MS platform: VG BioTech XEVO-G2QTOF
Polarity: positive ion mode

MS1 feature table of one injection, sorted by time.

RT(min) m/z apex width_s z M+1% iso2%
2.65 180.036 3.1e2 2 - - -
2.65 515.118 2.8e2 1 - - -
2.65 762.097 5.6e2 1 - - -
2.65 229.151 3.1e2 1 - - -
2.65 147.066 3.5e2 1 - - -
2.66 157.047 3.9e2 3 - - -
2.66 1116.182 2.8e2 1 - - -
2.66 391.048 6.9e2 1 - - -
2.66 400.166 6.2e2 1 - - -
2.66 325.095 3.1e2 1 - - -
2.66 709.183 3.1e2 1 - - -
2.66 354.095 7.0e2 3 - - -
2.66 761.106 2.9e2 1 - - -
2.66 288.016 5.3e2 2 - - -
2.66 374.072 3.1e2 1 - - -
2.67 763.118 7.4e2 4 - - -
2.67 135.045 5.2e2 1 - - -
2.67 157.054 3.0e2 1 - - -
2.67 139.039 3.0e2 2 - - -
2.67 709.213 2.9e2 2 - - -
2.67 391.040 5.8e2 1 - - -
2.67 728.675 3.3e2 1 - - -
2.67 601.080 3.2e2 1 - - -
2.67 1114.196 2.8e2 1 - - -
2.67 398.154 4.9e2 1 - - -
2.67 129.055 3.1e2 1 - - -
2.67 762.087 4.2e2 1 - - -
2.68 357.109 7.5e2 1 - - -
2.68 135.041 3.5e2 1 - - -
2.68 377.083 2.9e2 1 - - -
2.68 395.055 4.5e2 1 - - -
2.68 551.121 4.1e2 2 - - -
2.68 1116.237 4.6e2 2 - - -
2.68 1472.323 3.0e2 1 - - -
2.68 1118.214 6.8e2 1 1 54 -
2.68 354.088 4.7e2 1 - - -
2.69 728.180 5.0e2 2 - - -
2.69 335.079 4.2e2 2 - - -
2.69 517.129 5.8e2 1 1 34 -
2.69 177.048 3.8e2 1 - - -
